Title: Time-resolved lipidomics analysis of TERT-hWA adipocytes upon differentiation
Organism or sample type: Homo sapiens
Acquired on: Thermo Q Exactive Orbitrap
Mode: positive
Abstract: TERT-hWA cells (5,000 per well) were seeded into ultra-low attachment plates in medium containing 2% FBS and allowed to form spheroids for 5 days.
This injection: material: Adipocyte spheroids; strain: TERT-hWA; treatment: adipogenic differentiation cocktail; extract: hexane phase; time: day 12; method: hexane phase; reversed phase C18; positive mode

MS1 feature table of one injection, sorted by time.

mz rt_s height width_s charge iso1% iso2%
300.202 46 1.6e7 8 1 13 -
256.176 46 9.5e6 8 1 10 1
344.228 46 9.4e6 8 1 15 2
283.175 46 5.5e6 8 1 13 7
388.254 46 5.1e6 11 1 17 -
284.207 46 4.9e6 11 1 10 -
432.281 46 3.2e6 11 1 23 -
261.112 46 2.2e6 8 - - -
476.307 46 2.1e6 13 - - -
314.181 46 1.3e6 8 - - -
328.213 46 1.2e6 8 - - -
520.333 46 1.1e6 8 - - -
402.234 46 1.0e6 8 1 14 -
327.202 46 8.6e5 8 - - -
564.360 46 7.5e5 8 - - -
446.260 46 7.3e5 8 - - -
270.155 46 5.7e5 8 - - -
253.128 46 4.9e5 8 - - -
318.152 49 5.4e6 8 - - -
284.171 49 3.9e6 11 1 10 -
328.197 49 3.5e6 11 1 17 -
314.217 49 3.5e6 8 1 14 -
270.191 49 2.7e6 8 - - -
267.144 49 2.7e6 8 - - -
358.243 49 2.1e6 8 - - -
312.202 49 1.8e6 8 - - -
268.176 49 1.6e6 8 - - -
328.233 49 1.5e6 11 1 14 -
284.188 49 1.5e6 8 - - -
298.186 49 1.5e6 11 1 11 97
402.270 49 1.3e6 8 - - -
254.196 49 1.1e6 8 - - -
298.223 49 1.0e6 8 - - -
372.223 49 8.6e5 11 - - -
356.228 49 8.2e5 8 - - -
386.239 49 7.9e5 13 1 22 62
254.160 49 7.5e5 11 - - -
282.191 49 6.5e5 13 - - -
446.296 49 6.2e5 11 - - -
342.249 49 5.7e5 8 - - -
416.249 49 5.6e5 11 - - -
275.147 49 4.8e5 8 - - -
264.144 51 6.5e6 8 - - -
355.244 51 3.7e6 8 1 15 -
341.228 51 2.5e6 8 1 18 -
272.111 51 2.2e6 8 - - -
294.243 51 1.2e6 8 - - -
342.212 51 1.0e6 13 1 20 76
444.245 51 7.0e5 8 - - -
312.238 51 5.5e5 8 - - -
400.218 51 4.7e5 11 - - -
253.109 51 4.6e5 11 2 22 -
252.217 54 3.3e6 11 - - -
251.186 54 2.1e6 11 1 12 -
268.212 54 1.4e6 8 - - -
296.243 54 8.2e5 11 - - -
322.186 54 6.7e5 11 1 16 -
323.218 54 5.5e5 8 - - -
353.228 57 1.0e6 8 - - -
262.129 59 8.9e5 11 - - -
257.129 59 7.0e5 8 - - -
327.008 59 6.0e5 13 - - -
279.094 59 5.2e5 11 1 23 -
329.005 62 5.6e5 13 - - -
318.191 65 4.9e5 11 - - -
354.285 81 1.7e6 11 1 19 -
348.238 84 5.9e6 8 1 18 -
320.207 84 5.4e6 8 1 16 2
294.207 89 7.2e6 10 1 19 -
322.238 89 6.5e6 10 1 21 -
267.196 97 2.7e6 11 1 17 -
312.254 97 1.2e6 11 1 20 -
358.202 99 1.4e7 11 1 23 3
313.144 99 6.8e6 11 1 20 2
335.126 99 1.2e6 11 1 21 -
267.172 108 2.7e6 13 1 14 -
312.230 108 1.1e6 13 1 15 -
279.159 110 1.1e7 11 1 18 2
324.217 110 9.3e6 11 1 19 2
301.141 110 2.6e6 11 1 16 -
406.280 113 6.0e5 13 1 25 -
399.251 113 5.7e5 13 1 20 -
259.191 113 5.0e5 10 1 14 -
304.249 113 4.7e5 10 1 17 -
732.547 118 6.3e5 16 1 41 10
688.521 121 8.6e5 16 1 38 10
644.495 123 1.2e6 16 1 35 9
600.468 126 1.6e6 16 1 33 7
556.442 132 2.1e6 14 1 31 6
512.416 134 2.6e6 16 1 30 5
590.427 134 5.4e5 16 1 37 7
468.390 140 2.9e6 16 1 27 4
546.400 140 1.2e6 16 1 34 6
448.291 140 8.6e5 11 1 25 -
424.363 143 3.0e6 16 1 24 4
502.374 143 2.3e6 16 1 29 5
486.379 145 4.5e5 16 1 29 -
458.348 148 2.9e6 16 1 28 5
380.337 148 2.4e6 16 1 21 3
408.369 148 5.7e5 19 1 26 -
414.322 150 2.5e6 16 1 25 4
442.353 150 7.5e5 16 1 27 4
336.311 153 1.5e6 16 1 20 -
364.342 153 7.6e5 16 1 21 4
370.295 156 1.5e6 16 1 24 3
398.327 156 1.0e6 16 1 26 3
320.316 156 4.9e5 16 1 20 -
343.203 159 2.1e6 11 1 17 -
388.261 159 1.7e6 11 1 23 -
512.416 175 4.5e5 16 1 30 -
468.390 180 5.9e5 16 1 28 -
424.364 185 7.2e5 16 1 24 -
380.337 191 7.5e5 16 1 22 -
336.311 196 6.8e5 16 1 20 -
320.316 204 4.9e5 19 1 19 -
275.258 204 4.7e5 19 1 17 -
315.232 209 2.7e6 11 1 24 -
360.311 215 1.0e6 11 1 24 -
315.253 215 6.3e5 11 1 17 -
404.279 233 6.7e5 8 - - -
432.308 233 5.1e5 11 - - -
404.301 236 9.2e7 11 1 23 3
432.332 236 7.0e7 11 1 26 4
409.256 236 2.5e7 11 1 23 3
271.191 236 7.4e6 11 1 15 -
425.230 236 6.7e6 11 1 23 6
795.523 236 1.6e6 8 1 50 -
418.317 236 1.1e6 11 1 27 -
367.227 241 3.8e6 19 1 27 4
374.269 241 1.6e6 8 1 25 -
402.301 241 1.2e6 8 1 24 -
412.285 249 3.1e6 16 1 29 4
389.209 249 6.7e5 13 1 23 -
384.254 249 5.9e5 11 1 28 -
452.395 260 4.5e5 29 1 24 -
408.369 266 4.9e5 29 1 25 -
364.342 276 4.9e5 19 1 19 -
902.395 295 4.8e5 11 1 60 -
448.321 314 1.1e6 11 1 28 -
628.195 314 5.5e5 16 1 57 38
284.295 322 2.2e6 14 1 20 -
634.447 322 1.5e6 11 1 44 -
571.379 322 7.2e5 8 1 41 -
606.416 322 4.5e5 8 1 46 -
391.285 333 6.1e7 14 1 26 -
436.342 333 5.0e7 14 1 29 4
413.266 333 2.4e7 14 1 26 4
429.241 333 4.9e6 14 1 25 6
803.544 333 4.4e6 8 1 49 15
454.293 333 1.1e6 14 1 26 -
492.405 335 9.3e5 14 1 35 -
422.327 335 8.2e5 14 1 28 -
478.390 335 5.6e5 16 1 34 -
371.316 344 3.6e7 11 1 23 3
416.374 344 3.5e7 11 1 27 4
393.298 344 2.0e7 11 1 25 3
388.342 344 1.6e7 11 1 22 3
409.272 344 2.6e6 11 1 25 8
763.606 344 1.7e6 8 1 48 -
783.575 344 1.4e6 11 1 43 13
259.191 344 8.6e5 11 1 15 -
402.358 344 7.9e5 11 1 27 -
472.437 344 5.1e5 14 - - -
470.363 346 5.7e5 13 1 32 -
425.305 346 5.7e5 11 1 32 -
442.332 349 5.6e5 11 1 31 -
590.397 349 5.3e5 59 1 40 10
459.303 360 9.3e5 56 1 30 6
338.342 363 4.5e5 11 1 19 -
504.361 368 4.7e6 56 1 33 6
476.329 368 2.8e6 56 1 31 -
481.285 368 8.4e5 48 1 31 5
702.214 368 5.7e5 11 1 60 42
464.374 381 2.5e6 43 1 33 5
419.316 381 2.2e6 45 1 29 4
441.298 381 1.6e6 45 1 30 5
548.387 392 5.5e6 11 1 36 7
503.329 392 4.0e6 11 1 32 6
520.356 392 2.3e6 11 1 33 6
442.332 392 1.6e6 11 1 34 -
470.364 392 1.2e6 11 1 33 -
425.305 392 9.5e5 11 1 32 -
525.311 392 7.0e5 11 1 30 -
604.450 392 5.3e5 11 1 40 -
450.337 392 4.5e5 11 1 34 -
312.326 402 1.0e6 16 1 20 -
338.342 408 4.8e5 13 1 26 -
478.390 410 2.0e6 35 1 31 5
433.332 410 1.7e6 29 1 30 4
455.314 410 1.5e6 29 1 27 5
552.197 421 5.6e5 29 1 50 30
647.423 426 7.7e5 13 1 47 12
710.491 426 5.6e5 11 1 44 -
447.347 440 1.9e7 38 1 31 5
492.405 440 1.7e7 38 1 33 6
485.303 440 3.2e6 38 1 30 6
915.669 440 1.3e6 21 1 65 22
534.395 440 5.4e5 11 1 42 -
469.329 442 1.3e7 38 1 31 5
616.436 448 8.0e5 11 1 45 9
548.468 458 5.1e5 40 - - -
425.363 461 7.6e5 38 1 28 -
470.421 464 6.4e5 38 1 34 -
461.363 467 2.4e6 35 1 32 5
506.421 467 2.2e6 35 1 34 6
483.345 469 2.0e6 32 1 32 6
499.319 469 5.1e5 32 1 33 7
626.217 493 6.7e5 19 1 57 38
553.391 504 1.1e6 14 1 35 -
531.409 504 8.2e5 14 1 32 -
576.467 504 4.6e5 14 1 36 -
559.434 556 9.3e5 13 1 38 -
554.479 556 5.8e5 13 1 36 -
616.437 558 2.6e6 13 1 47 10
571.379 558 2.6e6 13 1 44 8
588.406 558 6.7e5 13 1 43 -
547.400 561 2.6e6 11 1 35 8
569.382 561 1.8e6 13 1 37 -
592.458 561 1.3e6 11 1 37 -
585.356 561 5.1e5 13 1 36 -
738.523 561 4.5e5 11 1 47 -
536.166 572 2.5e6 19 1 47 30
301.141 585 6.2e5 290 - - -
514.309 601 1.2e6 16 1 36 8
571.379 614 1.0e6 13 1 43 9
616.437 614 5.1e5 11 1 40 -
509.505 614 5.0e5 22 1 34 6
658.520 620 1.2e6 11 1 51 12
630.489 620 5.6e5 11 1 46 11
376.396 620 4.9e5 14 1 29 -
531.442 622 4.7e5 24 1 37 15
513.371 625 9.0e5 14 1 35 -
587.465 630 8.2e6 11 1 39 8
582.509 630 6.9e6 14 1 38 8
561.449 630 2.3e6 11 1 35 -
603.439 630 1.7e6 11 1 39 -
610.541 630 1.2e6 11 - - -
557.497 630 5.0e5 22 - - -
563.467 636 5.8e5 11 1 37 -
663.454 639 1.4e8 14 1 46 11
680.480 639 1.3e8 14 1 48 11
708.511 639 5.8e7 16 1 48 12
685.435 639 2.1e7 19 1 46 12
764.574 639 1.5e7 16 1 49 14
723.510 639 5.8e6 14 1 49 16
750.558 639 5.1e6 16 1 54 17
736.542 639 3.1e6 16 1 52 13
556.494 639 1.4e6 22 - - -
778.590 639 1.2e6 16 1 47 18
722.528 639 8.0e5 19 - - -
753.424 639 6.6e5 14 1 44 -
792.606 639 4.9e5 16 1 64 -
694.496 641 2.2e6 19 1 47 11
726.462 641 1.9e6 16 1 48 12
824.522 641 6.5e5 16 1 57 17
610.184 644 8.5e6 13 1 54 35
701.409 644 3.9e6 25 1 52 15
537.396 666 8.3e5 13 1 34 -
532.440 666 5.0e5 13 1 26 -
624.521 669 2.5e6 16 1 41 -
629.476 669 1.6e6 16 1 43 11
652.552 669 8.8e5 16 1 47 10
598.505 669 8.2e5 27 1 38 8
645.450 669 6.1e5 16 1 43 12
603.461 669 5.2e5 29 1 42 9
741.565 679 6.1e5 21 1 52 14
736.609 679 6.0e5 21 1 46 29
537.536 703 1.4e7 16 1 38 7
559.518 703 6.9e6 16 1 38 7
582.594 703 5.6e6 16 1 41 8
575.491 703 6.0e5 16 1 42 -
638.656 706 7.2e5 19 1 47 12
684.203 711 8.6e6 16 1 66 49
632.504 711 1.9e6 13 1 46 10
660.535 711 9.1e5 13 1 53 12
653.433 711 7.5e5 13 1 46 -
615.496 714 3.1e6 16 1 38 9
610.541 714 2.8e6 16 1 41 -
631.470 714 7.8e5 14 1 38 -
584.526 719 1.0e7 13 1 41 8
750.546 719 2.8e6 11 1 57 16
722.515 719 2.4e6 14 1 55 15
727.470 719 1.6e6 14 1 51 15
743.444 719 5.7e5 14 1 55 22
705.487 719 5.0e5 14 1 53 -
358.201 719 4.9e5 371 - - -
589.481 722 1.2e7 13 1 39 8
605.455 722 2.4e6 16 1 38 10
612.557 722 1.6e6 11 1 40 8
436.343 722 1.4e6 186 1 30 5
563.465 722 9.5e5 14 1 35 8
679.431 722 9.1e5 14 1 43 10
724.489 722 6.8e5 14 1 53 -
549.488 722 5.6e5 13 1 41 -
558.510 722 4.9e5 14 - - -
324.217 733 7.0e5 376 - - -
624.237 744 3.4e6 13 1 59 40
657.506 746 1.2e7 16 1 43 10
673.480 746 4.0e6 16 1 41 12
652.552 749 2.2e7 14 1 44 -
680.582 749 7.2e6 16 1 46 11
764.640 755 5.9e5 22 1 57 -
769.595 755 5.5e5 22 1 50 15
626.536 757 1.4e7 22 1 41 10
631.491 757 7.3e6 22 1 41 9
654.565 757 5.1e6 24 1 41 10
610.540 757 3.7e6 14 1 40 10
605.585 757 3.4e6 14 1 37 8
647.465 757 2.4e6 22 1 40 12
633.616 757 4.8e5 14 1 41 -
738.624 760 2.2e6 25 1 48 15
743.580 760 2.1e6 22 1 50 14
766.655 760 6.5e5 22 1 50 15
759.554 763 5.6e5 22 1 46 -
678.567 763 4.7e5 30 1 46 -
770.542 766 7.8e5 16 1 52 15
775.498 766 5.7e5 14 1 49 -
600.520 771 5.4e5 14 1 41 -
744.527 774 8.4e5 16 1 49 16
548.540 774 8.1e5 13 1 34 -
492.441 774 5.6e5 16 1 37 -
548.505 776 1.7e8 16 1 39 8
576.535 776 2.5e7 16 1 42 8
569.433 776 1.4e7 22 1 39 8
553.459 776 7.2e6 19 1 40 8
475.415 776 6.6e6 13 1 31 6
531.478 776 3.0e6 13 1 34 7
419.352 776 1.5e6 13 1 29 -
562.520 776 1.3e6 19 1 41 10
703.472 776 5.0e5 14 1 65 -
758.222 784 5.0e6 16 1 72 55
413.267 792 1.6e6 188 1 27 5
640.552 792 4.6e5 19 1 43 -
643.528 795 7.8e5 16 1 43 8
638.573 795 7.0e5 19 1 46 -
565.568 801 8.5e6 16 1 41 8
587.549 801 4.0e6 16 1 42 8
610.625 801 2.7e6 16 1 42 9
666.688 801 5.8e5 19 1 43 -
617.512 803 3.5e6 13 1 39 9
612.557 803 2.6e6 13 1 39 9
633.486 803 7.2e5 13 1 44 -
813.659 809 7.3e5 16 1 57 -
808.703 809 6.5e5 16 1 55 -
591.497 814 1.3e6 16 1 40 8
586.541 814 6.5e5 16 - - -
680.583 817 8.9e6 29 1 47 -
685.538 817 6.0e6 27 1 45 11
708.614 817 2.5e6 29 1 47 -
701.512 817 1.9e6 27 1 46 15
698.256 819 5.0e6 13 1 65 49
711.553 827 4.5e5 19 1 51 -
706.598 830 7.1e5 29 1 54 -
771.611 833 8.3e5 27 1 51 18
786.573 833 4.9e5 13 - - -
766.656 835 1.4e6 21 1 50 18
654.567 838 1.3e8 16 1 44 11
659.522 838 3.7e7 16 1 42 10
682.597 838 2.8e7 16 1 45 11
675.496 838 9.6e6 19 1 42 13
668.582 838 1.6e6 16 1 44 9
738.661 838 1.2e6 16 1 52 12
381.300 838 1.0e6 13 1 25 -
724.645 838 7.8e5 16 1 54 14
727.507 838 7.5e5 11 1 49 -
710.628 838 7.2e5 16 1 51 18
696.613 838 6.0e5 16 1 48 15
383.315 838 5.4e5 13 1 22 -
549.487 838 4.6e5 16 1 50 -
808.703 841 5.9e5 29 1 58 -
654.613 841 5.4e5 16 1 43 -
628.552 843 7.7e6 13 1 40 10
633.507 843 2.8e6 14 1 41 9
740.639 843 6.9e5 22 1 52 14
649.482 843 6.5e5 8 1 50 -
745.595 843 5.8e5 19 1 41 -
647.460 851 2.6e7 13 1 47 11
772.558 851 5.8e6 13 1 47 16
777.514 851 3.2e6 13 1 50 16
832.241 851 2.1e6 13 1 76 66
793.487 851 1.3e6 13 1 49 27
800.590 851 1.1e6 13 1 52 -
694.598 851 4.9e5 19 1 47 -
780.593 857 8.7e5 14 1 59 17
808.624 857 5.8e5 11 1 57 -
785.549 857 4.9e5 13 1 52 -
569.434 862 8.6e5 54 1 37 9
868.589 865 5.6e5 14 1 62 19
802.606 868 6.8e5 16 1 49 18
673.539 868 6.5e5 22 1 43 12
807.562 868 5.5e5 14 1 54 18
778.578 873 3.5e6 14 1 56 -
806.610 873 1.3e6 14 1 60 -
783.534 873 1.0e6 14 1 57 -
799.508 873 6.0e5 14 1 60 -
841.690 878 3.7e6 16 1 55 -
836.735 878 3.3e6 16 1 59 -
857.664 878 7.2e5 16 1 62 22
815.675 884 9.3e5 24 1 55 -
708.614 887 4.9e6 43 1 47 -
